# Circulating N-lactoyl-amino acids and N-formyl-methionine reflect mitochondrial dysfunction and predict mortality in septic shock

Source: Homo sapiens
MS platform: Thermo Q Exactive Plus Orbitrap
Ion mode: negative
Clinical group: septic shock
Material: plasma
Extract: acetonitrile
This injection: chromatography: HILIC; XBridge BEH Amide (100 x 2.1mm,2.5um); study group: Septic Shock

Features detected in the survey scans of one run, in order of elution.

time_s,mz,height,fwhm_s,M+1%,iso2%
89,313.120,8.9e4,13,-,-
89,345.244,8.2e4,6,-,-
89,319.228,7.5e4,5,-,-
89,113.061,7.1e4,7,-,-
89,209.155,7.0e4,7,-,-
89,878.628,6.0e4,5,-,-
90,142.051,7.3e5,8,8,-
90,221.155,5.7e5,8,14,-
90,87.045,5.5e5,22,-,-
90,892.608,4.8e5,7,65,-
90,212.075,3.1e5,113,-,-
90,852.614,2.9e5,6,53,18
90,267.197,2.7e5,7,-,-
90,309.171,2.6e5,7,22,-
90,205.123,2.6e5,6,-,-
90,243.197,2.4e5,11,-,-
90,850.598,2.2e5,6,85,-
90,188.002,2.1e5,7,-,-
90,233.013,1.7e5,8,-,-
90,149.134,1.7e5,6,-,-
90,311.223,1.4e5,6,-,-
90,890.592,1.4e5,5,56,-
90,849.577,1.3e5,8,-,-
90,265.181,1.2e5,8,-,-
90,200.039,1.2e5,6,-,-
90,575.469,1.2e5,7,50,-
90,473.364,1.1e5,8,-,-
90,854.588,1.0e5,6,-,-
90,287.223,9.2e4,12,-,-
90,96.067,8.5e4,5,-,-
90,301.181,7.8e4,5,-,-
90,242.140,7.5e4,5,-,-
90,361.202,7.2e4,9,-,-
90,895.625,6.7e4,5,-,-
90,577.484,6.6e4,6,-,-
90,329.153,6.5e4,6,-,-
90,447.349,5.9e4,7,-,-
91,209.118,7.1e5,7,14,-
91,331.192,6.0e5,7,21,-
91,772.529,5.2e5,6,46,-
91,499.234,4.5e5,4,36,-
91,823.561,4.3e5,8,-,-
91,404.208,3.2e5,6,-,-
91,593.479,3.1e5,8,35,-
91,196.025,2.4e5,6,-,-
91,159.118,2.4e5,7,-,-
91,821.545,2.2e5,7,59,-
91,847.560,2.0e5,5,-,-
91,446.219,2.0e5,5,-,-
91,595.495,2.0e5,8,52,-
91,431.208,1.8e5,5,-,-
91,220.147,1.8e5,6,-,-
91,93.401,1.8e5,5,-,-
91,826.599,1.8e5,6,-,-
91,573.453,1.4e5,7,-,-
91,378.193,1.3e5,6,-,-
91,407.208,1.2e5,6,-,-
91,245.093,1.1e5,6,-,-
91,260.024,1.1e5,8,-,-
91,591.463,1.0e5,8,-,-
91,519.406,8.2e4,6,-,-
91,592.467,6.9e4,5,-,-
91,155.083,6.7e4,6,-,-
91,482.295,5.1e4,5,-,-
92,239.166,6.9e5,6,15,-
92,236.106,6.8e5,6,12,-
92,722.514,6.1e5,6,42,19
92,750.544,5.1e5,6,40,14
92,774.544,4.6e5,7,45,27
92,445.333,3.5e5,7,34,-
92,788.523,2.9e5,6,62,-
92,119.035,2.2e5,18,-,-
92,162.020,2.0e5,7,-,-
92,191.108,1.8e5,9,-,-
92,517.390,1.0e5,8,-,-
92,173.072,8.6e4,11,-,-
92,115.004,6.8e4,16,-,-
92,257.213,6.0e4,8,-,-
93,435.203,5.8e5,7,25,-
93,155.071,4.0e5,9,-,-
93,736.493,2.4e5,6,-,-
93,135.056,2.2e5,11,-,-
93,137.020,2.1e5,6,-,-
93,147.118,2.0e5,7,-,-
93,181.124,1.8e5,8,-,-
93,343.006,1.7e5,9,-,-
93,814.561,1.5e5,6,54,-
93,825.580,1.5e5,9,-,-
93,720.498,1.4e5,6,-,-
93,84.726,8.3e4,5,-,-
93,152.986,7.5e4,6,-,-
93,165.019,7.2e4,14,-,-
93,363.218,5.6e4,8,-,-
93,207.103,4.9e4,6,-,-
93,375.181,4.9e4,5,-,-
93,567.463,3.7e4,5,-,-
94,799.561,6.7e5,7,44,-
94,429.301,5.2e5,6,25,-
94,385.169,4.8e5,7,24,-
94,742.540,4.2e5,5,58,-
